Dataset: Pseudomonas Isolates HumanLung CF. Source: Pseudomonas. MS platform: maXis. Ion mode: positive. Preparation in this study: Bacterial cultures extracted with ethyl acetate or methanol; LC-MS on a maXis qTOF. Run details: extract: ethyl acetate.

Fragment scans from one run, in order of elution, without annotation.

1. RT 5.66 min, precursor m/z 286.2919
71.085: 28 | 113.041: 29 | 146.119: 26 | 175.063: 93 | 187.061: 29 | 188.069: 56 | 207.110: 27 | 223.133: 26 | 244.263: 100 | 268.268: 30

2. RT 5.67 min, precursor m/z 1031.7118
158.023: 12 | 211.129: 9 | 357.180: 9 | 380.897: 9 | 497.104: 9 | 527.319: 100 | 528.315: 35 | 621.859: 11 | 633.077: 10 | 895.273: 10

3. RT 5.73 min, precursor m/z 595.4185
189.149: 41 | 227.122: 43 | 308.257: 100 | 314.080: 67 | 353.310: 66 | 358.776: 44 | 359.164: 42 | 392.674: 44 | 533.050: 47 | 542.092: 43

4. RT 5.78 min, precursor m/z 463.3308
127.037: 72 | 231.102: 61 | 267.168: 54 | 298.031: 71 | 337.167: 61 | 357.981: 64 | 380.113: 54 | 383.160: 100 | 433.015: 64 | 448.376: 53

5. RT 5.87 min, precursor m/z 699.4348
211.132: 29 | 315.102: 100 | 333.115: 30 | 389.308: 30 | 407.275: 77 | 408.274: 33 | 419.177: 26 | 503.242: 29 | 553.339: 28 | 554.342: 27

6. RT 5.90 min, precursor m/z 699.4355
211.130: 24 | 315.101: 100 | 333.115: 22 | 389.305: 24 | 407.277: 51 | 409.292: 27 | 417.311: 19 | 419.174: 20 | 503.243: 46 | 553.338: 19

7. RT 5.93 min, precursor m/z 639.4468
133.101: 57 | 197.156: 58 | 199.094: 70 | 362.195: 56 | 379.163: 74 | 497.210: 52 | 549.293: 100 | 555.238: 75 | 558.289: 54 | 576.115: 57

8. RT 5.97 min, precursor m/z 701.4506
169.047: 16 | 315.105: 78 | 407.272: 33 | 408.276: 16 | 409.291: 48 | 410.296: 18 | 503.243: 24 | 553.338: 24 | 555.350: 17 | 699.389: 100

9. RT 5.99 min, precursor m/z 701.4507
211.129: 31 | 315.104: 79 | 333.118: 22 | 407.280: 13 | 409.292: 66 | 503.241: 26 | 532.294: 13 | 553.339: 17 | 555.350: 18 | 699.393: 100

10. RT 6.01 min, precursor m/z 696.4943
199.167: 55 | 211.127: 71 | 239.090: 53 | 293.119: 56 | 315.107: 100 | 387.306: 78 | 407.275: 85 | 409.297: 72 | 503.244: 92 | 553.334: 49

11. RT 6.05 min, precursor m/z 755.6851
261.131: 8 | 291.086: 8 | 314.386: 9 | 376.765: 8 | 389.313: 100 | 390.317: 17 | 392.332: 9 | 414.127: 10 | 709.112: 9 | 718.368: 11

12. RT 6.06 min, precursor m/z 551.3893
104.991: 13 | 141.051: 14 | 199.092: 12 | 302.260: 14 | 303.139: 13 | 351.133: 21 | 379.168: 75 | 389.319: 15 | 547.176: 13 | 549.298: 100

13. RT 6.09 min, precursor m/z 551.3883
215.099: 24 | 246.114: 25 | 268.265: 27 | 369.800: 26 | 379.167: 100 | 380.171: 53 | 457.276: 26 | 490.160: 26 | 502.111: 28 | 549.297: 56

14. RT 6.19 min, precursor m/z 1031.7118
171.062: 7 | 299.193: 8 | 381.254: 7 | 477.791: 9 | 527.318: 100 | 528.096: 9 | 528.323: 45 | 529.324: 13 | 905.686: 7 | 990.105: 8

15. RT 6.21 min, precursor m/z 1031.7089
153.127: 7 | 211.126: 14 | 290.177: 7 | 319.255: 7 | 525.246: 7 | 527.318: 100 | 528.320: 30 | 529.319: 8 | 723.483: 7 | 1004.443: 7

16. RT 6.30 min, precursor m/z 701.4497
211.130: 28 | 315.105: 75 | 333.117: 29 | 409.289: 100 | 410.294: 23 | 503.248: 28 | 504.261: 22 | 531.268: 18 | 556.348: 24 | 699.391: 99

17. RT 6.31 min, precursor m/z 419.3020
117.092: 78 | 175.059: 78 | 193.938: 75 | 204.985: 95 | 273.294: 77 | 281.128: 83 | 290.156: 75 | 329.182: 100 | 359.191: 77 | 372.038: 78

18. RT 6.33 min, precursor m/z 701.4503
211.129: 24 | 293.125: 23 | 315.106: 100 | 333.111: 27 | 357.190: 19 | 409.295: 70 | 411.305: 24 | 555.343: 41 | 698.420: 20 | 699.395: 44

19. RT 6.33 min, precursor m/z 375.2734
163.075: 83 | 187.043: 96 | 270.247: 70 | 272.013: 83 | 292.017: 80 | 335.150: 72 | 340.174: 83 | 351.294: 100 | 359.244: 94 | 373.101: 72

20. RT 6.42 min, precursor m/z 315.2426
120.046: 38 | 170.095: 100 | 175.064: 28 | 191.020: 26 | 203.023: 27 | 272.144: 27 | 281.075: 31 | 281.162: 47 | 313.072: 35 | 313.208: 49

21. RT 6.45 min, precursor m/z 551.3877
127.032: 50 | 171.138: 52 | 172.136: 50 | 197.157: 73 | 254.741: 50 | 305.257: 67 | 334.972: 51 | 354.074: 51 | 534.489: 57 | 549.286: 100

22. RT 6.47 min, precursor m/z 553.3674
190.910: 7 | 211.128: 17 | 411.782: 8 | 514.586: 8 | 550.257: 7 | 550.445: 8 | 551.216: 7 | 551.356: 100 | 551.532: 7 | 551.828: 13

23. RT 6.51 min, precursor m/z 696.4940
153.127: 26 | 211.136: 20 | 293.125: 29 | 301.155: 22 | 305.013: 22 | 315.105: 26 | 357.184: 34 | 387.309: 45 | 409.287: 100 | 694.483: 21

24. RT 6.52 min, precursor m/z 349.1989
144.960: 40 | 163.892: 41 | 190.171: 35 | 237.231: 42 | 264.968: 46 | 287.178: 36 | 293.242: 38 | 309.205: 100 | 319.160: 35 | 326.653: 35

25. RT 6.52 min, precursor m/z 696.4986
162.073: 33 | 293.126: 55 | 315.103: 100 | 357.183: 39 | 387.313: 51 | 388.311: 74 | 389.313: 45 | 409.293: 68 | 693.470: 70 | 694.486: 53

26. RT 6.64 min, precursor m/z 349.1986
121.097: 56 | 160.131: 60 | 185.915: 67 | 231.012: 67 | 264.877: 54 | 279.928: 67 | 283.220: 54 | 286.218: 54 | 300.906: 55 | 309.204: 100

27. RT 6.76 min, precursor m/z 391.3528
153.125: 58 | 171.141: 37 | 349.205: 39 | 372.714: 44 | 377.102: 39 | 380.998: 39 | 389.182: 38 | 389.265: 88 | 389.311: 100 | 389.374: 38

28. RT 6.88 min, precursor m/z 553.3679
136.116: 19 | 171.060: 18 | 211.134: 32 | 217.179: 17 | 275.103: 19 | 301.725: 23 | 357.184: 32 | 424.906: 17 | 551.305: 21 | 551.360: 100

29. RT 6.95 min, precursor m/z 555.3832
187.056: 12 | 211.127: 37 | 239.163: 8 | 357.183: 7 | 407.274: 18 | 409.292: 14 | 413.338: 8 | 552.360: 8 | 553.251: 9 | 553.334: 100

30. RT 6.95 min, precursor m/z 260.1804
104.051: 22 | 133.968: 16 | 146.059: 32 | 175.063: 100 | 176.064: 33 | 180.024: 17 | 188.066: 19 | 230.151: 19 | 241.863: 21 | 258.150: 17

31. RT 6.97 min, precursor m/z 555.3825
165.165: 4 | 169.044: 6 | 179.144: 4 | 195.134: 4 | 407.271: 8 | 409.289: 9 | 433.732: 4 | 485.366: 4 | 540.379: 4 | 553.335: 100

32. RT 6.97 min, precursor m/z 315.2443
146.059: 64 | 149.058: 50 | 175.068: 57 | 186.056: 53 | 190.119: 49 | 207.181: 63 | 249.123: 52 | 268.989: 61 | 313.208: 82 | 313.234: 100

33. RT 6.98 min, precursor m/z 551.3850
120.088: 62 | 171.159: 58 | 172.149: 71 | 181.161: 64 | 189.145: 100 | 191.049: 75 | 251.821: 58 | 309.205: 60 | 385.225: 58 | 451.039: 60

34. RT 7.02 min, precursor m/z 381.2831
137.130: 64 | 149.892: 63 | 161.133: 65 | 297.139: 73 | 331.185: 74 | 342.015: 64 | 368.199: 69 | 379.204: 90 | 379.237: 81 | 379.268: 100

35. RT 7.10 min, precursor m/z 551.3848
171.139: 71 | 197.151: 39 | 199.171: 49 | 200.172: 41 | 211.130: 100 | 219.177: 66 | 270.275: 37 | 357.196: 41 | 407.275: 66 | 548.466: 52

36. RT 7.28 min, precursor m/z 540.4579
116.842: 9 | 138.962: 11 | 169.085: 40 | 186.119: 10 | 270.278: 100 | 271.282: 22 | 288.289: 11 | 425.037: 13 | 507.486: 16 | 537.590: 10

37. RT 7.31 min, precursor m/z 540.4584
151.076: 15 | 169.088: 67 | 270.278: 100 | 271.242: 21 | 271.283: 38 | 297.171: 25 | 298.172: 16 | 381.833: 17 | 486.146: 16 | 535.382: 16

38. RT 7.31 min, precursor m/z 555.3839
127.050: 44 | 169.085: 85 | 181.087: 77 | 197.079: 40 | 223.166: 47 | 257.275: 44 | 372.406: 45 | 409.293: 100 | 552.448: 40 | 553.347: 41

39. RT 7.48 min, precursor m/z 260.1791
44.986: 17 | 175.064: 100 | 176.070: 27 | 186.090: 18 | 188.070: 38 | 198.960: 19 | 200.101: 17 | 246.779: 22 | 247.818: 21 | 258.147: 34

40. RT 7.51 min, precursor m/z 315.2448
155.917: 38 | 180.163: 36 | 181.160: 43 | 248.247: 38 | 254.281: 38 | 257.083: 41 | 272.294: 100 | 282.946: 37 | 313.212: 63 | 313.358: 56

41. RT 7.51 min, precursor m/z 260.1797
146.061: 19 | 147.079: 21 | 175.062: 100 | 175.818: 24 | 176.069: 19 | 188.070: 52 | 199.058: 20 | 211.008: 22 | 221.194: 20 | 258.150: 25

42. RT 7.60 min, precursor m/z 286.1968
49.949: 44 | 146.059: 36 | 159.201: 39 | 175.062: 100 | 184.037: 43 | 185.059: 34 | 186.052: 62 | 202.087: 42 | 249.934: 41 | 284.259: 37

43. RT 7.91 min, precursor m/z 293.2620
115.113: 7 | 142.125: 7 | 143.126: 7 | 149.022: 7 | 149.128: 10 | 160.133: 100 | 161.135: 23 | 237.179: 8 | 274.213: 7 | 275.892: 7

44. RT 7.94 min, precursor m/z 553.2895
198.105: 25 | 231.936: 25 | 277.216: 25 | 292.149: 25 | 294.897: 25 | 299.193: 39 | 377.225: 25 | 536.995: 26 | 551.352: 100 | 551.486: 38

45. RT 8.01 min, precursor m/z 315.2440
111.860: 30 | 150.063: 31 | 175.065: 26 | 225.043: 28 | 265.208: 32 | 269.910: 27 | 275.172: 26 | 277.169: 29 | 313.208: 100 | 313.356: 45

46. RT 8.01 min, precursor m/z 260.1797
104.081: 35 | 143.884: 30 | 160.890: 38 | 175.064: 100 | 188.075: 53 | 214.205: 30 | 229.241: 30 | 234.957: 31 | 257.821: 36 | 258.148: 49

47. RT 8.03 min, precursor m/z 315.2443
182.892: 32 | 217.223: 32 | 273.212: 36 | 275.935: 33 | 282.107: 33 | 293.296: 43 | 296.338: 37 | 302.825: 32 | 313.124: 33 | 313.211: 100

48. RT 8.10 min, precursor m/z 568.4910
156.111: 22 | 166.090: 25 | 197.087: 24 | 270.974: 32 | 293.218: 24 | 298.313: 100 | 313.290: 26 | 432.932: 24 | 436.920: 22 | 475.293: 23

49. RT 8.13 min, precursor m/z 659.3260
267.118: 98 | 323.183: 78 | 324.187: 62 | 415.177: 47 | 433.185: 83 | 489.251: 79 | 490.254: 81 | 527.303: 97 | 545.313: 100 | 553.261: 79

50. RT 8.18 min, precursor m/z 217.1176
117.931: 52 | 124.007: 46 | 133.108: 64 | 152.024: 62 | 186.961: 66 | 194.127: 89 | 198.026: 45 | 214.141: 58 | 215.088: 95 | 215.126: 100

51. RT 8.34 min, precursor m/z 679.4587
170.096: 49 | 179.065: 53 | 221.170: 57 | 256.959: 48 | 379.249: 77 | 393.081: 71 | 582.258: 51 | 637.303: 87 | 638.302: 65 | 677.400: 100

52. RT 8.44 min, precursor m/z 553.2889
210.113: 25 | 243.152: 31 | 266.197: 29 | 337.233: 33 | 389.825: 27 | 419.180: 63 | 441.260: 28 | 538.628: 29 | 551.355: 100 | 551.494: 33

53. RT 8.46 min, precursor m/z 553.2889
221.138: 22 | 239.068: 20 | 239.148: 24 | 413.355: 26 | 419.182: 30 | 420.178: 20 | 422.858: 24 | 550.266: 24 | 551.356: 100 | 551.497: 29

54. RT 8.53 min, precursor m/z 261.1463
112.993: 20 | 136.018: 18 | 146.056: 22 | 147.066: 18 | 162.061: 18 | 175.064: 100 | 188.071: 19 | 197.126: 19 | 224.855: 21 | 243.888: 18

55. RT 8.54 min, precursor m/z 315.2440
174.055: 48 | 175.070: 45 | 186.942: 54 | 201.056: 46 | 244.787: 53 | 250.749: 44 | 257.182: 53 | 297.283: 55 | 311.674: 45 | 313.201: 100

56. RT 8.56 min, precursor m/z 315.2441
127.888: 41 | 175.065: 33 | 187.890: 43 | 188.163: 37 | 247.105: 40 | 295.191: 50 | 296.326: 32 | 313.209: 100 | 313.291: 59 | 313.367: 43

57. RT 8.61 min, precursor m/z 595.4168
168.979: 84 | 293.120: 98 | 312.038: 80 | 354.183: 76 | 389.900: 94 | 534.278: 90 | 563.351: 100 | 570.880: 88 | 593.326: 76 | 593.455: 96

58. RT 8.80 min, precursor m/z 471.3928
144.082: 61 | 187.059: 66 | 251.162: 58 | 270.983: 75 | 322.256: 45 | 350.776: 45 | 367.325: 51 | 432.167: 45 | 469.315: 100 | 469.385: 90

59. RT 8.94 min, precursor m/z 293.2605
99.904: 7 | 140.107: 11 | 142.120: 16 | 148.990: 9 | 160.079: 7 | 160.133: 100 | 161.136: 7 | 226.952: 13 | 273.216: 31 | 291.168: 8

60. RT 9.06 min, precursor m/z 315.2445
88.935: 23 | 94.004: 42 | 125.051: 25 | 213.989: 27 | 272.266: 24 | 278.131: 24 | 296.347: 27 | 313.167: 32 | 313.211: 100 | 313.355: 24

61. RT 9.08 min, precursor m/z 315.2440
175.059: 19 | 192.025: 21 | 203.019: 27 | 209.123: 20 | 216.128: 19 | 273.028: 23 | 276.818: 21 | 303.802: 27 | 311.033: 19 | 313.208: 100

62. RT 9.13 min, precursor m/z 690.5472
138.138: 8 | 149.136: 13 | 226.949: 15 | 237.226: 9 | 255.250: 8 | 334.307: 9 | 339.305: 9 | 549.485: 100 | 550.489: 23 | 551.497: 36

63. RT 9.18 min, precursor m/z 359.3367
151.150: 13 | 188.903: 8 | 267.266: 55 | 268.274: 12 | 269.273: 11 | 274.170: 9 | 285.282: 12 | 341.302: 100 | 342.303: 13 | 344.197: 9

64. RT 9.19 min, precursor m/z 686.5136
209.128: 6 | 226.957: 6 | 282.284: 9 | 285.241: 6 | 455.304: 6 | 503.928: 6 | 549.487: 100 | 550.489: 13 | 683.436: 29 | 684.439: 7

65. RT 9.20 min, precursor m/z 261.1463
131.002: 76 | 140.940: 36 | 147.071: 49 | 156.109: 41 | 175.062: 99 | 176.072: 42 | 190.095: 36 | 208.139: 94 | 217.146: 100 | 226.151: 67

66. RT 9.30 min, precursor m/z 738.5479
120.967: 42 | 158.963: 44 | 164.009: 65 | 265.250: 39 | 381.295: 100 | 385.238: 34 | 575.503: 70 | 734.469: 94 | 735.474: 79 | 736.471: 36

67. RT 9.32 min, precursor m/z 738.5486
120.965: 81 | 145.070: 29 | 164.008: 68 | 381.295: 40 | 575.499: 100 | 576.513: 34 | 597.481: 48 | 695.459: 34 | 734.479: 31 | 735.468: 50

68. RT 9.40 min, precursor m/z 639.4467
199.134: 54 | 214.120: 69 | 235.159: 54 | 283.260: 54 | 297.118: 58 | 311.285: 100 | 376.217: 54 | 553.342: 60 | 590.667: 53 | 614.474: 62

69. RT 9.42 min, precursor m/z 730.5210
130.980: 30 | 177.118: 31 | 184.075: 100 | 226.948: 38 | 333.013: 29 | 726.441: 31 | 727.458: 81 | 728.450: 67 | 728.486: 31 | 729.007: 61

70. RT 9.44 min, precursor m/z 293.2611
106.936: 7 | 140.108: 7 | 143.127: 6 | 149.027: 6 | 160.133: 100 | 161.137: 10 | 226.955: 11 | 260.136: 6 | 273.217: 25 | 291.202: 9

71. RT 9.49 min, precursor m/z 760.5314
167.981: 42 | 184.073: 100 | 225.112: 26 | 327.193: 26 | 327.224: 35 | 463.209: 38 | 478.225: 33 | 757.503: 52 | 758.527: 36 | 758.563: 43

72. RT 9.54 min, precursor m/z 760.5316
167.981: 54 | 184.073: 46 | 185.990: 31 | 226.950: 37 | 299.206: 44 | 413.206: 68 | 435.181: 35 | 441.245: 42 | 478.230: 100 | 697.458: 34

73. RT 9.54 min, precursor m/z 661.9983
127.149: 51 | 163.076: 46 | 282.278: 50 | 309.282: 48 | 381.348: 51 | 432.772: 52 | 501.360: 46 | 521.266: 48 | 523.284: 50 | 523.468: 100

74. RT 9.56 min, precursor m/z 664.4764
193.193: 27 | 221.129: 27 | 285.237: 26 | 381.170: 27 | 523.476: 80 | 661.490: 53 | 661.966: 100 | 662.454: 81 | 662.882: 33 | 662.961: 48

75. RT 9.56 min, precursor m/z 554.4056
197.976: 15 | 210.991: 10 | 216.925: 11 | 232.124: 11 | 357.237: 11 | 377.751: 11 | 543.414: 13 | 551.353: 33 | 551.879: 11 | 552.360: 100

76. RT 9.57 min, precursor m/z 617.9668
158.963: 83 | 188.103: 75 | 226.954: 74 | 271.994: 64 | 373.164: 70 | 584.408: 83 | 606.953: 91 | 609.917: 65 | 610.429: 93 | 614.339: 100

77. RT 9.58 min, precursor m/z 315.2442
81.932: 35 | 181.949: 32 | 188.103: 33 | 257.247: 39 | 267.267: 32 | 274.797: 33 | 282.151: 39 | 285.282: 35 | 313.208: 100 | 313.357: 33

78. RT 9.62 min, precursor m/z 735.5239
120.965: 21 | 164.009: 100 | 165.010: 15 | 184.074: 17 | 575.503: 75 | 576.508: 27 | 597.483: 64 | 598.482: 19 | 695.463: 37 | 733.545: 28

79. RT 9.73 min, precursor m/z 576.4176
270.984: 32 | 310.308: 32 | 441.131: 37 | 566.378: 39 | 573.339: 50 | 573.442: 42 | 573.913: 100 | 574.208: 33 | 574.400: 96 | 574.538: 45

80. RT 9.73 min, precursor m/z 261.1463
142.081: 18 | 146.055: 21 | 147.063: 27 | 175.062: 100 | 180.075: 22 | 181.097: 21 | 190.081: 19 | 259.076: 18 | 259.123: 38 | 259.222: 21

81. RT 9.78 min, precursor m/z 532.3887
139.040: 100 | 177.108: 78 | 226.948: 81 | 232.982: 81 | 358.272: 80 | 463.342: 76 | 482.282: 86 | 521.356: 92 | 521.880: 83 | 530.373: 86

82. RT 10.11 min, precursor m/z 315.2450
115.921: 51 | 126.866: 61 | 153.862: 55 | 192.942: 63 | 205.119: 57 | 273.176: 44 | 280.145: 55 | 297.331: 45 | 313.209: 73 | 313.329: 100

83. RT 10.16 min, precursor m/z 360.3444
64.082: 19 | 107.068: 19 | 126.949: 16 | 158.963: 93 | 181.029: 16 | 226.949: 100 | 263.878: 17 | 297.091: 19 | 343.204: 28 | 358.151: 17

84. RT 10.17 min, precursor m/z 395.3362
197.117: 6 | 226.963: 6 | 271.150: 7 | 312.378: 8 | 338.180: 6 | 338.341: 5 | 366.871: 7 | 392.982: 6 | 393.208: 100 | 393.297: 23

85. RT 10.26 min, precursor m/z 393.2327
70.054: 83 | 143.862: 89 | 149.021: 87 | 190.202: 100 | 308.103: 72 | 323.124: 80 | 379.245: 94 | 391.121: 83 | 391.190: 83 | 391.288: 98

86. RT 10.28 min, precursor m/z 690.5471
135.116: 16 | 226.949: 9 | 237.220: 8 | 280.262: 9 | 547.472: 21 | 548.479: 16 | 549.487: 100 | 550.490: 46 | 551.496: 15 | 552.505: 9

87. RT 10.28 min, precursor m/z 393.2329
120.112: 79 | 149.027: 71 | 156.972: 82 | 174.089: 86 | 220.943: 70 | 256.969: 80 | 351.238: 100 | 359.663: 79 | 390.246: 73 | 391.249: 95

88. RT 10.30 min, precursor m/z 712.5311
120.962: 7 | 158.964: 8 | 163.151: 7 | 165.012: 9 | 237.223: 11 | 339.288: 8 | 549.486: 17 | 575.502: 100 | 576.505: 31 | 710.174: 10

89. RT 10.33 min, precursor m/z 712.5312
120.966: 8 | 123.119: 12 | 164.010: 13 | 226.953: 13 | 280.267: 13 | 311.261: 8 | 434.273: 7 | 575.501: 100 | 576.508: 36 | 710.458: 8

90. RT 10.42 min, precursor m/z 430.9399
158.963: 26 | 226.953: 100 | 227.956: 8 | 246.061: 7 | 397.238: 7 | 415.262: 10 | 427.309: 7 | 428.283: 8 | 429.172: 14 | 429.317: 23

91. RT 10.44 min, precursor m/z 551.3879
203.067: 89 | 209.134: 79 | 277.875: 78 | 282.963: 75 | 291.225: 84 | 298.358: 76 | 466.251: 83 | 480.901: 87 | 535.467: 100 | 549.848: 94

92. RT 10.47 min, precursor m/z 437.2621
46.068: 83 | 113.976: 100 | 184.886: 68 | 232.136: 66 | 254.874: 71 | 285.102: 76 | 379.943: 75 | 430.820: 81 | 435.217: 68 | 435.254: 69

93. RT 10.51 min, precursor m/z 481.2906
133.088: 90 | 178.131: 74 | 189.015: 76 | 311.177: 81 | 338.397: 73 | 414.249: 83 | 442.302: 80 | 479.228: 86 | 479.268: 97 | 479.304: 100

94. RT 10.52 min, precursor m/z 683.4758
55.938: 40 | 116.084: 27 | 158.963: 29 | 193.880: 28 | 226.951: 49 | 231.082: 27 | 439.202: 28 | 495.877: 34 | 550.766: 29 | 613.337: 100

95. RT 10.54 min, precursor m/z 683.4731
135.004: 50 | 230.925: 52 | 343.828: 52 | 437.911: 48 | 547.475: 94 | 613.337: 100 | 613.401: 55 | 680.453: 48 | 681.379: 51 | 681.424: 52

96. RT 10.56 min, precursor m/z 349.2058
137.057: 64 | 142.960: 48 | 160.134: 100 | 218.174: 48 | 219.176: 50 | 251.043: 48 | 281.086: 56 | 283.161: 48 | 308.274: 54 | 347.127: 54

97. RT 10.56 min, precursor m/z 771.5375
158.963: 20 | 195.004: 27 | 197.009: 20 | 226.951: 100 | 294.940: 23 | 362.926: 43 | 430.916: 30 | 498.905: 49 | 566.893: 21 | 634.883: 19

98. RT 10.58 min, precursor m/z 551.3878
146.067: 37 | 185.119: 39 | 226.950: 59 | 271.076: 37 | 345.012: 38 | 393.170: 58 | 481.260: 100 | 505.291: 60 | 540.346: 47 | 549.334: 51

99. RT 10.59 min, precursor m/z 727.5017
155.069: 99 | 209.045: 75 | 412.988: 83 | 440.710: 82 | 524.863: 77 | 641.418: 76 | 657.364: 100 | 686.433: 83 | 725.385: 94 | 725.832: 83

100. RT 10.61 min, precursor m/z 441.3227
99.045: 39 | 187.051: 37 | 226.953: 63 | 243.118: 42 | 317.928: 42 | 375.936: 38 | 432.002: 42 | 438.232: 100 | 439.242: 61 | 439.285: 44

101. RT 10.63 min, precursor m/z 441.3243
111.040: 72 | 140.083: 76 | 226.954: 61 | 381.301: 72 | 435.229: 62 | 438.244: 89 | 438.302: 63 | 439.237: 100 | 439.339: 92 | 439.769: 59

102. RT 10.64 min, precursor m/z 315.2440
118.983: 47 | 172.073: 35 | 174.057: 39 | 188.108: 35 | 208.843: 36 | 260.787: 36 | 306.140: 44 | 313.159: 33 | 313.213: 100 | 313.353: 35

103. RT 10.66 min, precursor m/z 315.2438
173.040: 100 | 188.072: 75 | 216.122: 94 | 235.949: 90 | 266.177: 100 | 279.223: 96 | 296.340: 85 | 297.245: 73 | 313.204: 94 | 313.235: 96

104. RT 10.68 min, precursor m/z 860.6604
158.968: 9 | 226.951: 14 | 281.929: 6 | 430.905: 8 | 441.296: 100 | 442.303: 40 | 693.962: 6 | 827.023: 7 | 857.539: 8 | 858.561: 8

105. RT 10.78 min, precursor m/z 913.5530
226.952: 19 | 441.294: 17 | 590.305: 20 | 746.493: 15 | 778.458: 20 | 780.479: 17 | 812.448: 100 | 813.456: 39 | 814.458: 26 | 815.447: 15

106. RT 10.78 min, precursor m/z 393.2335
99.083: 69 | 198.096: 69 | 296.858: 76 | 303.116: 76 | 311.086: 59 | 327.196: 67 | 353.109: 60 | 353.165: 66 | 391.154: 67 | 391.192: 100

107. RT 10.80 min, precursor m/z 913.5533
226.952: 25 | 376.114: 20 | 415.174: 20 | 490.251: 26 | 725.348: 24 | 747.488: 22 | 778.464: 18 | 780.461: 20 | 812.450: 100 | 813.452: 56

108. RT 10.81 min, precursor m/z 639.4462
221.055: 44 | 243.177: 45 | 255.239: 45 | 283.259: 100 | 284.266: 63 | 364.938: 51 | 435.117: 45 | 506.075: 56 | 637.400: 71 | 637.469: 46

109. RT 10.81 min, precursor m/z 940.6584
158.961: 46 | 226.950: 100 | 265.967: 35 | 270.984: 29 | 362.925: 36 | 441.295: 32 | 498.904: 41 | 527.270: 32 | 936.476: 41 | 938.478: 42

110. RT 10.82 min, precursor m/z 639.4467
213.114: 56 | 226.945: 71 | 258.918: 64 | 283.278: 60 | 303.109: 66 | 342.317: 55 | 569.316: 100 | 604.387: 54 | 636.071: 56 | 637.437: 66

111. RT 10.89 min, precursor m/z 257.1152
100.865: 93 | 171.964: 100 | 174.058: 91 | 177.002: 95 | 183.862: 91 | 186.059: 100 | 226.140: 85 | 240.152: 93 | 241.072: 95 | 254.836: 95

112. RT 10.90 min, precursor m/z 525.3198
216.922: 85 | 252.877: 82 | 265.957: 85 | 276.167: 78 | 381.329: 91 | 403.156: 75 | 403.272: 94 | 489.830: 89 | 522.600: 97 | 523.610: 100

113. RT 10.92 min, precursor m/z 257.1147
113.075: 49 | 115.053: 46 | 146.054: 54 | 167.194: 49 | 175.066: 100 | 187.056: 48 | 188.065: 55 | 210.901: 59 | 211.873: 47 | 255.191: 89

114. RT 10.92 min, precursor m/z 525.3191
184.891: 56 | 265.156: 33 | 271.278: 33 | 321.185: 33 | 391.997: 34 | 455.746: 33 | 522.596: 72 | 523.206: 34 | 523.285: 48 | 523.595: 100

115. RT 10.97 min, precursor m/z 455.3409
147.114: 50 | 175.020: 41 | 243.050: 41 | 264.978: 37 | 272.884: 43 | 310.883: 38 | 320.864: 41 | 373.213: 43 | 452.680: 41 | 453.298: 100

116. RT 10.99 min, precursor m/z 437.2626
165.015: 85 | 172.124: 95 | 314.994: 82 | 325.910: 87 | 362.916: 100 | 371.183: 82 | 377.833: 80 | 402.255: 84 | 427.770: 96 | 435.208: 82

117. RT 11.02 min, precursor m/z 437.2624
149.020: 100 | 158.981: 68 | 240.152: 87 | 307.095: 84 | 356.685: 71 | 369.193: 71 | 397.254: 79 | 398.198: 94 | 434.330: 66 | 435.282: 84

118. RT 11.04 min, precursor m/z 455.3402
147.119: 53 | 184.893: 54 | 227.137: 53 | 230.121: 55 | 329.081: 58 | 329.178: 100 | 357.700: 63 | 389.150: 51 | 409.001: 56 | 420.243: 51
